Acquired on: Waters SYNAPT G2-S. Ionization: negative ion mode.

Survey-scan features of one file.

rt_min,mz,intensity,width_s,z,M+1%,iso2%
0.16,195.910,6.0e2,12,-,-,-
0.16,341.864,2.7e2,16,-,-,-
0.17,497.816,3.1e2,9,-,-,-
0.24,376.885,3.6e2,11,-,-,-
0.25,467.857,2.2e2,20,-,-,-
0.27,558.794,3.2e2,5,-,-,-
0.27,475.838,2.7e2,13,-,-,-
0.27,718.749,2.6e2,13,-,-,-
0.29,196.904,4.6e2,13,-,-,-
0.29,440.890,3.9e2,9,-,-,-
0.29,400.864,2.8e2,18,-,-,-
0.31,434.911,2.9e2,17,-,-,-
0.32,366.933,3.4e2,11,-,-,-
0.32,351.250,2.6e2,12,-,-,-
0.32,323.860,2.5e2,11,-,-,-
0.34,322.903,3.4e2,19,-,-,-
0.34,132.928,2.4e2,11,-,-,-
0.34,442.894,2.2e2,15,-,-,-
0.34,702.782,2.2e2,9,-,-,-
0.36,656.884,5.1e2,20,-,-,-
0.36,240.930,2.8e2,5,-,-,-
0.40,786.742,2.5e2,20,-,-,-
0.40,716.755,2.4e2,14,-,-,-
0.42,186.930,6.5e2,18,-,-,-
0.42,151.924,3.6e2,9,-,-,-
0.42,722.832,3.2e2,17,-,-,-
0.42,328.904,2.6e2,21,-,-,-
0.42,465.844,2.4e2,8,-,-,-
0.42,286.844,2.3e2,23,-,-,-
0.44,582.778,2.3e2,17,-,-,-
0.45,290.884,5.2e2,8,-,-,-
0.45,626.778,2.6e2,19,-,-,-
0.45,324.898,2.6e2,7,-,-,-
0.47,490.805,2.5e2,14,-,-,-
0.47,273.884,2.5e2,20,-,-,-
0.49,365.889,3.1e2,10,-,-,-
0.49,557.789,2.4e2,9,-,-,-
0.49,148.957,2.3e2,14,-,-,-
0.49,256.913,2.2e2,14,-,-,-
0.49,633.794,2.2e2,17,-,-,-
0.51,466.887,3.4e2,11,-,-,-
0.51,536.839,2.7e2,10,-,-,-
0.51,372.900,2.4e2,28,-,-,-
0.51,431.839,2.3e2,17,-,-,-
0.51,550.811,2.2e2,20,-,-,-
0.52,390.891,3.0e2,10,-,-,-
0.52,176.930,2.8e2,10,-,-,-
0.52,497.817,2.6e2,14,-,-,-
0.54,330.915,2.9e2,11,-,-,-
0.54,592.879,2.7e2,7,-,-,-
0.54,222.962,2.1e2,13,-,-,-
0.56,528.827,3.9e2,6,-,-,-
0.56,114.989,3.3e2,9,-,-,-
0.56,444.865,3.3e2,11,-,-,-
0.56,502.902,2.6e2,12,-,-,-
0.56,738.803,2.2e2,7,-,-,-
0.56,232.926,2.1e2,21,-,-,-
0.59,113.989,3.2e2,7,-,-,-
0.59,341.867,3.2e2,8,-,-,-
0.59,596.846,2.9e2,24,-,-,-
0.59,417.845,2.8e2,17,-,-,-
0.59,494.908,2.7e2,10,-,-,-
0.59,724.871,2.3e2,25,-,-,-
0.59,244.878,2.1e2,18,-,-,-
0.60,434.916,4.3e2,9,-,-,-
0.60,444.875,2.7e2,14,-,-,-
0.60,648.828,2.6e2,14,-,-,-
0.60,420.907,2.5e2,18,-,-,-
0.60,492.804,2.2e2,14,-,-,-
0.60,243.947,2.1e2,5,-,-,-
0.62,385.874,3.0e2,17,-,-,-
0.62,648.758,2.4e2,11,-,-,-
0.62,514.791,2.3e2,20,-,-,-
0.64,510.882,2.8e2,11,-,-,-
0.67,156.896,7.4e2,6,-,-,-
0.67,259.006,6.6e2,4,-,-,-
0.67,141.868,6.4e2,3,-,-,-
0.69,220.853,1.5e3,5,-,-,-
0.69,158.892,3.1e2,5,-,-,-
0.71,186.874,1.1e3,6,-,-,-
0.71,279.857,1.0e3,4,-,-,-
0.71,164.927,8.0e2,10,-,-,-
0.71,129.976,6.6e2,5,-,-,-
0.71,261.846,5.5e2,4,-,-,-
0.71,166.867,4.3e2,8,-,-,-
0.71,185.884,3.9e2,3,-,-,-
0.71,228.902,3.3e2,5,-,-,-
0.71,288.858,3.0e2,4,-,-,-
0.71,300.903,2.6e2,18,-,-,-
0.71,229.875,2.6e2,4,-,-,-
0.72,102.957,9.3e2,5,-,-,-
0.72,262.855,4.7e2,8,-,-,-
0.72,79.957,3.9e2,8,-,-,-
0.72,166.925,3.7e2,9,-,-,-
0.72,104.954,3.4e2,10,-,-,-
0.72,368.888,3.3e2,10,-,-,-
0.72,232.915,2.9e2,10,-,-,-
0.74,327.970,8.8e2,4,-,-,-
0.74,374.905,3.8e2,6,-,-,-
0.74,227.877,3.5e2,5,-,-,-
